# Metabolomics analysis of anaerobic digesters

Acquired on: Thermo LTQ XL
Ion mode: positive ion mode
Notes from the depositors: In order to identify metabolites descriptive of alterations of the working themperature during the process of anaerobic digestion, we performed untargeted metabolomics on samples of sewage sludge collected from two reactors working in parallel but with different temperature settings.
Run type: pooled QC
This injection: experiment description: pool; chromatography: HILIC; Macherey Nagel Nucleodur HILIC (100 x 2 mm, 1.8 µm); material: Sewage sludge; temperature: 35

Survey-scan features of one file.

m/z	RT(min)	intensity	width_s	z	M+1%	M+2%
364.091	5.81	1.1e4	19	-	-	-
228.195	5.81	9.0e3	29	-	-	-
409.183	5.82	1.4e4	16	-	-	-
69.044	5.84	3.4e5	6	-	-	-
223.038	5.84	9.8e3	28	-	-	-
60.044	5.85	3.3e5	6	-	-	-
64.015	5.85	2.5e5	5	-	-	-
368.029	5.85	1.1e4	32	-	-	-
288.110	5.87	7.5e4	53	-	-	-
371.298	5.87	1.1e4	28	-	-	-
307.036	5.88	1.2e4	29	-	-	-
468.389	5.90	9.6e3	11	-	-	-
60.044	5.91	3.6e5	5	-	-	-
286.105	5.91	1.7e4	10	-	-	-
143.081	5.91	1.6e4	74	-	-	-
124.087	5.91	1.3e4	6	-	-	-
117.102	5.91	7.6e3	8	-	-	-
81.987	5.93	4.8e4	36	-	-	-
182.948	5.93	1.6e4	31	-	-	-
302.305	5.94	3.4e4	69	-	-	-
166.072	5.94	1.4e4	31	-	-	-
104.992	5.94	1.3e4	9	-	-	-
289.113	5.94	1.3e4	10	-	-	-
288.117	5.94	1.2e4	32	-	-	-
350.326	5.94	9.2e3	7	-	-	-
89.079	5.94	9.0e3	14	-	-	-
111.066	5.96	1.7e4	22	-	-	-
105.042	5.96	1.2e4	7	-	-	-
415.324	5.96	1.1e4	59	-	-	-
103.955	5.96	9.9e3	27	-	-	-
161.092	5.96	9.1e3	8	-	-	-
333.263	5.96	8.7e3	13	-	-	-
455.354	5.97	9.4e3	10	-	-	-
190.881	5.97	9.3e3	12	-	-	-
326.066	5.97	9.3e3	22	-	-	-
350.290	5.97	7.9e3	11	-	-	-
60.044	5.99	3.0e5	24	-	-	-
515.243	5.99	4.4e4	8	1	34	-
386.238	5.99	3.1e4	35	-	-	-
269.107	5.99	1.8e4	15	-	-	-
553.209	5.99	1.6e4	15	-	-	-
325.073	5.99	1.5e4	25	-	-	-
166.974	5.99	1.5e4	19	-	-	-
441.343	5.99	1.4e4	15	-	-	-
260.933	5.99	1.3e4	24	-	-	-
389.062	5.99	1.1e4	10	-	-	-
205.118	5.99	9.6e3	19	-	-	-
424.363	5.99	9.0e3	46	-	-	-
144.982	6.00	2.8e5	26	1	2	-
152.056	6.00	2.7e5	7	-	-	-
288.117	6.00	8.5e3	13	-	-	-
200.023	6.02	1.1e4	6	-	-	-
165.109	6.03	2.4e4	14	-	-	-
233.914	6.03	1.4e4	25	-	-	-
146.980	6.05	7.5e4	57	-	-	-
111.066	6.06	3.7e4	22	-	-	-
140.001	6.06	2.3e4	28	-	-	-
138.091	6.06	1.2e4	18	-	-	-
286.122	6.06	1.1e4	18	-	-	-
459.350	6.06	1.0e4	15	-	-	-
113.047	6.06	1.0e4	13	-	-	-
81.520	6.08	8.4e3	6	-	-	-
331.046	6.08	7.7e3	11	-	-	-
274.267	6.09	1.3e4	18	-	-	-
112.055	6.09	9.2e3	5	-	-	-
284.222	6.09	7.9e3	8	-	-	-
372.347	6.11	2.5e4	73	-	-	-
438.379	6.11	1.4e4	22	-	-	-
513.203	6.12	3.5e4	20	1	31	-
455.349	6.12	1.7e4	29	-	-	-
326.068	6.12	1.2e4	23	-	-	-
435.250	6.12	1.0e4	40	-	-	-
118.086	6.14	4.3e4	30	-	-	-
235.913	6.14	1.4e4	7	-	-	-
325.069	6.14	1.0e4	5	-	-	-
192.141	6.14	7.4e3	14	-	-	-
370.331	6.15	2.6e4	31	1	32	-
113.070	6.15	2.2e4	47	-	-	-
113.047	6.15	1.1e4	5	-	-	-
267.057	6.15	9.7e3	15	-	-	-
229.095	6.15	9.5e3	26	-	-	-
95.024	6.15	7.7e3	17	-	-	-
275.277	6.17	2.2e5	31	1	8	-
404.249	6.17	2.3e4	36	-	-	-
274.280	6.17	1.4e4	16	-	-	-
315.084	6.17	1.3e4	11	-	-	-
294.154	6.18	1.3e4	7	-	-	-
129.066	6.18	9.6e3	5	-	-	-
390.036	6.18	8.7e3	22	-	-	-
113.047	6.20	1.2e4	16	-	-	-
124.087	6.20	1.1e4	9	-	-	-
391.224	6.20	9.3e3	15	-	-	-
127.086	6.20	8.7e3	34	-	-	-
266.053	6.21	7.5e4	25	-	-	-
112.895	6.21	2.0e4	20	-	-	-
228.103	6.21	8.8e3	22	-	-	-
373.350	6.23	9.9e3	21	-	-	-
114.893	6.23	7.9e3	33	-	-	-
165.109	6.24	3.1e4	14	-	-	-
123.091	6.26	3.5e4	25	-	-	-
124.086	6.26	2.2e4	40	-	-	-
325.073	6.26	1.1e4	11	-	-	-
339.141	6.27	1.0e5	16	-	-	-
228.102	6.27	8.5e3	28	-	-	-
432.280	6.29	7.9e4	19	-	-	-
104.992	6.29	2.1e4	18	-	-	-
453.208	6.29	2.1e4	15	1	27	-
120.966	6.29	1.8e4	20	-	-	-
546.399	6.29	9.6e3	39	-	-	-
164.106	6.29	9.5e3	15	-	-	-
96.921	6.30	1.2e4	8	-	-	-
228.092	6.30	1.0e4	26	-	-	-
112.016	6.30	8.5e3	32	-	-	-
165.109	6.32	2.3e4	5	-	-	-
340.144	6.32	1.3e4	14	-	-	-
306.264	6.32	1.3e4	7	-	-	-
276.280	6.32	1.1e4	13	-	-	-
290.085	6.32	8.3e3	14	-	-	-
74.096	6.34	5.9e4	177	-	-	-
379.147	6.34	1.9e4	24	-	-	-
433.282	6.34	1.5e4	28	-	-	-
456.191	6.35	1.2e5	19	-	-	-
112.048	6.35	2.6e4	8	-	-	-
455.178	6.35	1.2e4	14	-	-	-
455.200	6.35	1.0e4	5	-	-	-
60.044	6.38	2.6e5	9	-	-	-
341.156	6.38	8.9e3	17	-	-	-
250.079	6.38	7.8e3	28	-	-	-
318.300	6.40	4.8e4	20	1	28	-
469.204	6.40	1.5e4	25	-	-	-
286.150	6.41	5.4e4	18	1	10	-
165.109	6.41	3.1e4	15	-	-	-
411.321	6.41	8.9e3	15	-	-	-
190.012	6.43	1.3e4	19	-	-	-
81.044	6.43	8.9e3	31	-	-	-
101.071	6.44	1.3e5	24	-	-	-
345.176	6.44	8.0e3	11	-	-	-
457.193	6.46	1.7e4	13	-	-	-
112.896	6.47	1.3e4	7	-	-	-
495.193	6.49	2.7e4	29	-	-	-
114.091	6.49	1.0e4	7	-	-	-
448.275	6.50	2.4e4	28	-	-	-
522.595	6.50	1.2e4	7	-	-	-
430.264	6.52	2.5e4	23	-	-	-
494.299	6.52	1.1e4	16	-	-	-
451.194	6.52	1.1e4	33	-	-	-
472.187	6.53	1.3e4	9	-	-	-
491.312	6.53	1.1e4	5	-	-	-
475.337	6.53	1.0e4	6	-	-	-
511.188	6.53	9.5e3	13	-	-	-
526.430	6.53	9.2e3	36	-	-	-
126.066	6.53	7.5e3	19	-	-	-
470.370	6.55	8.7e3	10	-	-	-
512.414	6.55	8.2e3	22	-	-	-
503.376	6.55	8.0e3	55	-	-	-
254.175	6.56	4.2e4	17	1	21	-
124.087	6.56	1.7e4	11	-	-	-
120.966	6.56	1.3e4	6	-	-	-
475.342	6.56	1.2e4	9	-	-	-
435.326	6.56	7.9e3	12	-	-	-
326.378	6.58	2.0e4	9	-	-	-
498.400	6.58	1.7e4	17	1	37	-
308.058	6.58	8.4e3	13	-	-	-
60.044	6.59	3.1e5	9	-	-	-
511.395	6.59	2.7e5	14	-	-	-
363.141	6.59	2.1e4	22	-	-	-
459.350	6.59	1.7e4	14	-	-	-
290.086	6.59	9.2e3	9	-	-	-
453.361	6.61	1.4e4	14	-	-	-
453.321	6.61	1.0e4	14	-	-	-
153.053	6.61	9.4e3	31	-	-	-
408.331	6.61	7.5e3	11	-	-	-
306.059	6.62	9.3e4	31	1	12	-
114.091	6.62	1.7e4	27	-	-	-
365.178	6.62	9.4e3	19	-	-	-
512.399	6.64	5.9e4	14	1	18	-
326.157	6.64	1.1e4	23	-	-	-
471.182	6.65	5.2e4	23	-	-	-
165.109	6.65	3.3e4	5	-	-	-
302.268	6.65	1.4e4	13	-	-	-
406.202	6.67	1.5e5	24	-	-	-
476.305	6.67	9.9e4	20	1	24	-
290.263	6.68	1.4e4	5	-	-	-
332.331	6.68	9.2e3	5	-	-	-
355.136	6.68	7.9e3	6	-	-	-
344.167	6.71	1.3e4	4	-	-	-
60.044	6.73	2.9e5	5	-	-	-
244.092	6.73	1.6e5	20	1	8	-
360.222	6.73	3.7e4	29	-	-	-
497.234	6.73	3.3e4	24	1	30	-
113.071	6.73	1.3e4	10	-	-	-
268.097	6.73	1.3e4	26	-	-	-
146.093	6.73	9.0e3	65	-	-	-
304.299	6.74	5.4e4	8	1	16	-
342.212	6.74	5.3e4	32	-	-	-
118.086	6.74	4.9e4	14	-	-	-
407.206	6.74	4.3e4	21	-	-	-
282.048	6.74	2.5e4	14	-	-	-
487.177	6.74	2.1e4	6	-	-	-
223.074	6.74	1.2e4	48	-	-	-
334.295	6.74	1.2e4	10	-	-	-
546.398	6.74	1.1e4	5	-	-	-
151.096	6.74	9.4e3	5	-	-	-
111.066	6.76	3.1e4	34	-	-	-
381.152	6.76	2.6e4	23	-	-	-
474.290	6.76	1.7e4	29	-	-	-
183.062	6.76	7.6e3	18	-	-	-
300.289	6.77	1.7e5	6	1	13	-
230.247	6.77	6.5e4	13	1	21	-
358.342	6.77	4.7e4	9	1	20	-
83.060	6.77	1.6e4	22	-	-	-
274.237	6.77	1.3e4	24	-	-	-
170.128	6.77	9.1e3	22	-	-	-
359.371	6.79	8.5e3	18	-	-	-
397.294	6.80	8.9e3	18	-	-	-
101.071	6.82	2.2e5	16	-	-	-
286.274	6.82	3.0e4	9	-	-	-
274.253	6.82	1.6e4	6	-	-	-
212.118	6.82	9.8e3	20	-	-	-
274.267	6.83	9.2e4	15	1	17	-
274.405	6.83	2.4e4	16	-	-	-
274.292	6.83	1.8e4	8	-	-	-
112.888	6.83	1.0e4	10	-	-	-
497.237	6.83	9.4e3	8	-	-	-
361.226	6.83	8.0e3	9	-	-	-
274.281	6.85	8.4e4	12	1	17	-
343.215	6.85	8.8e3	24	-	-	-
272.258	6.86	1.4e5	8	1	12	13
274.265	6.86	6.1e4	8	1	26	-
330.311	6.86	3.6e4	9	-	-	-
262.237	6.86	9.7e3	13	-	-	-
274.284	6.88	3.7e4	11	-	-	-
358.367	6.88	2.9e4	28	-	-	-
275.271	6.88	2.7e4	12	-	-	-
513.229	6.88	1.4e4	14	-	-	-
643.970	6.88	1.2e4	9	-	-	-
274.244	6.88	9.8e3	13	-	-	-
258.242	6.89	1.6e5	8	1	11	-
368.425	6.89	4.4e4	10	1	26	-
391.353	6.89	1.1e4	6	-	-	-
701.511	6.89	1.0e4	4	-	-	-
325.073	6.89	9.6e3	10	-	-	-
242.284	6.91	2.5e5	14	1	11	-
585.425	6.91	2.6e4	9	2	87	-
495.219	6.91	1.1e4	20	-	-	-
526.430	6.91	9.6e3	5	-	-	-
170.128	6.92	1.0e4	6	-	-	-
672.489	6.92	8.7e3	12	-	-	-
318.279	6.92	8.2e3	6	-	-	-
165.109	6.94	5.8e4	12	-	-	-
274.252	6.94	2.1e4	8	-	-	-
614.447	6.94	2.0e4	10	2	69	-
643.468	6.94	1.8e4	12	-	-	-
316.295	6.94	1.6e4	9	-	-	-
459.351	6.94	1.1e4	25	-	-	-
275.286	6.94	9.5e3	8	-	-	-
546.399	6.94	8.7e3	12	-	-	-
556.404	6.95	2.8e4	12	1	31	-
527.383	6.95	2.8e4	6	2	59	-
176.139	6.95	2.4e4	31	-	-	-
520.331	6.97	1.0e5	13	1	23	-
541.261	6.97	2.8e4	13	-	-	-
101.071	6.98	3.1e5	9	-	-	-
284.098	6.98	1.8e5	18	1	9	-
322.054	6.98	4.4e4	13	-	-	-
330.336	6.98	4.1e4	23	1	22	-
498.363	6.98	2.5e4	11	2	42	-
356.352	6.98	2.5e4	28	-	-	-
302.305	7.00	7.0e4	26	-	-	-
556.906	7.00	2.1e4	10	2	42	-
316.321	7.00	8.8e3	28	-	-	-
164.106	7.01	1.8e4	23	-	-	-
284.331	7.01	1.1e4	5	-	-	-
578.418	7.01	9.4e3	4	-	-	-
523.302	7.01	8.5e3	20	-	-	-
171.143	7.03	8.0e3	9	-	-	-
246.242	7.04	5.8e4	13	1	14	-
518.316	7.04	2.1e4	13	-	-	-
411.321	7.04	1.2e4	40	-	-	-
539.246	7.04	1.1e4	9	-	-	-
681.517	7.04	9.5e3	5	-	-	-
607.439	7.04	9.2e3	10	-	-	-
549.396	7.04	8.3e3	12	-	-	-
372.347	7.06	4.3e4	26	-	-	-
313.155	7.06	1.2e4	12	-	-	-
409.221	7.06	1.1e4	20	-	-	-
124.095	7.06	8.6e3	9	-	-	-
320.294	7.07	1.2e4	4	-	-	-
79.989	7.09	3.1e5	50	-	-	-
328.321	7.09	2.6e4	32	-	-	-
362.326	7.09	1.6e4	11	-	-	-
244.263	7.10	1.5e5	7	1	12	-
326.067	7.10	9.0e3	36	-	-	-
60.044	7.12	3.5e5	24	-	-	-
214.253	7.12	1.6e4	13	-	-	-
373.350	7.12	1.3e4	23	-	-	-
113.071	7.12	7.9e3	16	-	-	-
429.318	7.13	2.0e4	14	-	-	-
228.268	7.13	1.7e4	8	-	-	-
260.221	7.13	1.7e4	9	-	-	-
557.256	7.13	1.5e4	18	-	-	-
279.159	7.13	1.4e4	47	-	-	-
256.299	7.13	8.5e3	9	-	-	-
242.238	7.13	8.3e3	12	-	-	-
370.331	7.15	4.6e4	19	1	24	-
268.098	7.15	1.7e4	11	-	-	-
260.258	7.15	1.5e4	7	-	-	-
303.308	7.15	1.4e4	29	-	-	-
344.167	7.15	1.1e4	20	-	-	-
288.116	7.16	1.0e4	13	-	-	-
572.399	7.18	1.1e4	18	-	-	-
200.237	7.19	4.6e4	9	1	17	-
316.196	7.19	1.3e4	9	-	-	-
523.301	7.19	8.8e3	8	-	-	-
165.109	7.21	8.2e4	15	-	-	-
564.358	7.21	7.9e4	13	1	24	-
218.211	7.21	5.5e4	12	-	-	-
164.106	7.21	3.9e4	11	-	-	-
536.327	7.21	2.4e4	24	-	-	-
289.256	7.21	1.8e4	11	-	-	-
278.211	7.21	1.5e4	13	-	-	-
514.357	7.21	1.4e4	16	-	-	-
286.107	7.21	1.4e4	11	-	-	-
562.342	7.21	1.3e4	8	-	-	-
585.287	7.22	3.3e4	10	1	29	-
371.265	7.22	2.2e4	14	-	-	-
59.059	7.22	1.8e4	36	-	-	-
325.072	7.22	1.3e4	26	-	-	-
164.049	7.22	1.1e4	28	-	-	-
286.106	7.22	8.9e3	20	-	-	-
346.306	7.22	7.9e3	6	-	-	-
60.044	7.24	2.9e5	9	-	-	-
334.295	7.24	7.7e4	6	1	19	-
186.221	7.24	3.7e4	7	-	-	-
258.279	7.24	2.6e4	11	-	-	-
302.268	7.24	1.9e4	12	-	-	-
325.069	7.24	7.8e3	6	-	-	-
288.253	7.25	1.2e5	14	-	-	-
267.172	7.25	7.8e3	6	-	-	-
114.091	7.27	1.8e4	30	-	-	-
64.015	7.28	4.8e4	6	-	-	-
56.049	7.28	8.7e3	16	-	-	-
398.274	7.31	1.2e4	11	-	-	-
438.379	7.31	1.1e4	6	-	-	-
111.066	7.31	1.0e4	4	-	-	-
456.316	7.31	8.9e3	11	-	-	-
392.254	7.31	8.5e3	27	-	-	-
60.044	7.33	3.8e5	10	1	2	-
337.125	7.33	2.9e4	20	-	-	-
286.120	7.33	2.0e4	11	-	-	-
321.152	7.33	1.6e4	9	-	-	-
476.305	7.33	8.8e3	8	-	-	-
340.761	7.34	2.7e4	5	-	-	-
202.216	7.34	1.4e4	7	-	-	-
158.012	7.34	9.9e3	8	-	-	-
204.994	7.34	7.6e3	11	-	-	-
131.162	7.36	1.5e4	13	-	-	-
720.468	7.36	1.4e4	6	-	-	-
359.219	7.36	1.3e4	4	-	-	-
286.273	7.37	4.9e4	7	1	18	-
146.093	7.37	2.3e4	7	-	-	-
580.352	7.37	2.3e4	23	-	-	-
680.496	7.37	1.5e4	7	-	-	-
112.896	7.37	1.4e4	18	-	-	-
403.230	7.37	1.1e4	15	-	-	-
459.350	7.37	9.6e3	12	-	-	-
163.968	7.37	8.2e3	12	-	-	-
263.148	7.37	7.7e3	6	-	-	-
316.196	7.38	1.9e4	20	-	-	-
81.044	7.38	1.3e4	16	-	-	-
164.171	7.38	9.3e3	35	-	-	-
546.399	7.38	8.8e3	10	-	-	-
562.342	7.40	1.6e4	19	-	-	-
601.281	7.40	1.3e4	7	-	-	-
526.431	7.40	8.3e3	24	-	-	-
130.158	7.41	3.4e5	13	-	-	-
608.383	7.41	6.4e4	16	1	27	-
398.002	7.41	1.5e4	41	-	-	-
361.161	7.41	1.3e4	8	-	-	-
118.086	7.43	3.3e4	9	-	-	-
629.313	7.43	2.8e4	12	1	30	-
502.372	7.43	1.9e4	23	-	-	-
435.250	7.43	1.3e4	38	-	-	-
415.324	7.43	7.9e3	8	-	-	-
172.152	7.44	7.9e3	6	-	-	-
60.044	7.46	3.7e5	6	-	-	-
376.226	7.46	1.5e4	12	-	-	-
199.039	7.46	1.1e4	17	-	-	-
289.113	7.46	7.7e3	7	-	-	-
165.109	7.47	9.1e4	20	-	-	-
279.170	7.47	6.6e4	20	1	23	-
345.188	7.47	2.2e4	14	-	-	-
298.185	7.49	9.7e4	21	1	14	-
319.115	7.49	9.0e4	24	-	-	-
69.044	7.49	1.9e4	9	-	-	-
199.180	7.49	9.1e3	7	-	-	-
329.149	7.50	1.3e4	6	-	-	-
204.141	7.52	8.4e3	4	-	-	-
340.761	7.53	7.1e4	8	2	21	-
274.237	7.53	1.6e4	35	-	-	-
